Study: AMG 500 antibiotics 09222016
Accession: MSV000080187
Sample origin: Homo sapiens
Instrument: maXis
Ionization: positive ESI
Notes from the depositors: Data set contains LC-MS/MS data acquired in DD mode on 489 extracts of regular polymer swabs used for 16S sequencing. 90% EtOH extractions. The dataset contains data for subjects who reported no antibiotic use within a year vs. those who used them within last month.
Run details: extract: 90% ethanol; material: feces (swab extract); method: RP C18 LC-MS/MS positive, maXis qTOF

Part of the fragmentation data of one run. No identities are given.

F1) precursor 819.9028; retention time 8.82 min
385.4441=999
99.0097=948
386.4450=268
435.4706=178
109.0929=120
267.2389=110
117.1216=72
436.4786=70
283.3309=69
117.0259=68
175.1762=60
815.8229=56
97.0910=55
387.4511=50
87.0661=45

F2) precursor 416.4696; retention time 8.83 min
416.4690=999
151.1132=705
191.1558=138
150.1052=126
152.1193=120
123.1136=52
414.4824=44
205.1755=31
95.1121=29

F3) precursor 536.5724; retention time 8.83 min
536.5710=999
444.4869=969
119.1169=929
171.1627=736
187.1705=729
105.0979=677
121.1321=676
203.2308=654
123.1485=550
157.1416=541
177.2095=528
159.1566=501
131.1174=478
189.2125=478
133.1352=474
107.1133=436
267.2744=436
109.1281=429
197.1824=422
185.1778=399
445.4906=380
147.1507=377

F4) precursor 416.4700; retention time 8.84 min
416.4698=999
151.1135=630
191.1554=148
150.1059=101
152.1199=85
123.1122=65
177.1358=54
205.1736=39
414.4852=37
122.1036=33

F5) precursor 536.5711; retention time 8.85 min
444.4860=999
133.1362=607
119.1166=568
187.1715=533
536.5674=524
95.1092=474
171.1611=440
169.1452=438
81.0917=425
123.1490=366
197.1838=350
145.1373=349
445.4880=336
177.2069=330
147.1549=327
203.2303=314
209.1851=291
121.1326=286
157.1396=280
173.1780=267
129.1038=259
155.1249=258

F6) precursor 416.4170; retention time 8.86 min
416.4174=999
151.0949=578
150.0878=111
191.1309=95
177.1142=64
152.0988=56
123.0972=36
414.4305=30
122.0888=27
192.1324=26

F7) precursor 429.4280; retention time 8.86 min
429.4245=999
386.4017=964
427.4535=909
165.1159=498
97.1138=315
109.0812=315
123.0969=297
387.4067=253
163.1314=204
125.1474=195
109.1161=192
93.0837=189
119.1029=172
161.1610=137
97.0793=134
205.1571=125
95.0987=117
139.0948=117
191.1318=114
107.0975=111
135.1292=111
159.1447=111

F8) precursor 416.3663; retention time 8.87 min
416.3658=999
151.0762=705
191.1072=142
150.0686=134
177.0920=74
123.0819=60
152.0790=52
205.1211=47
414.3883=33

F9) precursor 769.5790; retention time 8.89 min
769.5826=999
311.2952=113
385.3447=41
219.1719=29
233.1747=26
117.0904=22
569.3987=21
386.3482=20
159.1213=19
309.2752=19
200.1749=18
283.2581=18
87.0453=17
145.1053=17
227.2016=17
228.1997=15
327.2976=15
311.2510=14
89.9357=13
87.0784=13
199.1400=13
273.2234=13

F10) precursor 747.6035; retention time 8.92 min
199.1711=999
311.2951=741
227.2018=669
283.2625=624
255.2313=569
745.5982=456
284.2672=144
312.3032=134
200.1758=80
747.6003=78
256.2376=62
201.1731=58
228.2099=56
95.0877=54
309.2738=49
229.2128=48

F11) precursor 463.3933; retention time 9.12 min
98.9856=999
463.3948=112
116.9966=85
227.2054=58
311.3035=53

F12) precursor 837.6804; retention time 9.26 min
837.6805=999
255.2323=213
283.2650=198
311.2962=78
284.2685=64
312.2993=61
256.2369=36
227.2020=31
285.2707=22
313.3019=20
553.3977=11
228.2074=10
835.5620=9

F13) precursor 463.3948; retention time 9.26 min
98.9852=999
116.9958=246
311.2966=156
461.3756=142
243.1806=83
95.0901=66
121.0862=57
164.1495=57
312.3022=56
177.1695=52
131.0875=50
385.3492=49
463.4007=47
89.0567=43
133.0908=43
165.0639=43
309.2455=41

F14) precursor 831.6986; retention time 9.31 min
311.2951=999
283.2641=685
312.2994=168
284.2660=85
313.3049=40

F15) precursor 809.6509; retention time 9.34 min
809.6538=999
311.2969=74
283.2675=20
284.2672=10
805.6919=10
807.6395=10
312.2961=9
95.0897=7
807.6924=5

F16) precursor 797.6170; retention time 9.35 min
797.6162=999
283.2681=27
256.2371=21
255.2371=16
794.5000=11
794.6639=11
793.4948=10
795.5425=10
227.2036=10
541.3649=9
795.2536=7
795.6309=6
570.4153=6
534.3248=6
753.3680=5

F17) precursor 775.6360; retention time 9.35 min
255.2345=999
283.2652=960
311.2928=106
256.2381=96
284.2692=86
227.2048=80

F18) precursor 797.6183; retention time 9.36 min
797.6196=999
255.2366=30
284.2689=19
283.2694=18
228.2076=11
541.3816=9
794.6673=9
793.6790=8
311.3010=7
795.6427=6
542.3921=6
582.1598=6
109.1017=5

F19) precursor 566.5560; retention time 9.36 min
548.5384=999
284.2988=739
566.5553=481
549.5580=343
310.3156=276
302.3136=245
95.0897=219
311.3228=219
163.1580=172
282.2790=166
254.2874=164
266.2910=161
283.2718=159
530.5275=159
181.1030=135
285.2986=135
546.4853=135
109.1056=127
89.0664=125
311.2991=125
182.1131=117
553.5446=112

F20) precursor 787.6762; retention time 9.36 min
283.2664=999
311.2973=790
312.3013=247
284.2722=235
255.2378=50

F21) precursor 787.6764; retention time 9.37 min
311.2997=999
283.2675=930
312.3031=190
284.2709=142

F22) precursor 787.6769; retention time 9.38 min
283.2680=999
311.3000=960
284.2732=204
312.3029=158
313.3021=41

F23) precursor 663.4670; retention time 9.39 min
663.4667=999
607.4047=794
439.2122=619
495.2742=612
327.0852=349
608.4083=276
551.3397=274
383.1499=262
440.2180=192
496.2812=167
251.0526=137
552.3425=98
328.0868=83
609.4126=76
363.1836=59
384.1562=57
307.1142=34

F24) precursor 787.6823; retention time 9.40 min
311.3015=999
283.2699=919
284.2740=262
312.3046=242

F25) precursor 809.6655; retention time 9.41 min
809.6678=999
311.3082=27
283.2677=14
807.4324=8
807.5634=8
147.1224=6
524.0464=6
95.0901=6
312.3148=6
772.6508=6
278.2303=5
237.2437=5
284.2835=5

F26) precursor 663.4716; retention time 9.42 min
663.4695=999
607.4075=932
439.2152=644
495.2801=526
327.0864=425
383.1508=416
551.3432=345
608.4103=328
496.2823=172
251.0541=166
440.2195=160
552.3473=125
384.1544=102
147.1217=69
609.4125=61
328.0937=57
363.1841=41
307.1164=41

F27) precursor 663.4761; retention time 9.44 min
663.4767=999
607.4116=913
439.2193=603
495.2818=486
551.3468=353
327.0893=349
608.4164=331
383.1534=298
251.0551=170
496.2878=159
440.2220=124
552.3475=87
328.0930=86
384.1585=74
609.4186=68

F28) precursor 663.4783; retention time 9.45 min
663.4769=999
607.4116=893
439.2198=799
495.2851=612
608.4154=388
551.3506=348
327.0910=346
383.1543=332
496.2874=218
251.0570=142
440.2253=124
552.3528=121
384.1574=74
609.4163=60
328.0959=58

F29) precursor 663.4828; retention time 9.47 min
607.4197=999
663.4834=848
439.2238=632
495.2881=411
608.4282=350
551.3555=346
383.1567=340
327.0934=320
440.2273=177
496.2979=118
609.4266=100
328.0964=98
552.3577=94
251.0575=66
384.1638=63
660.5054=56

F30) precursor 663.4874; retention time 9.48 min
663.4879=999
607.4198=810
439.2248=624
495.2882=470
383.1595=423
327.0942=393
551.3585=306
608.4240=200
440.2274=186
251.0598=180
496.2955=177
384.1662=82
307.1254=52
660.5114=51
147.1265=50
552.3575=49
328.0974=49
363.1884=42
252.0621=37
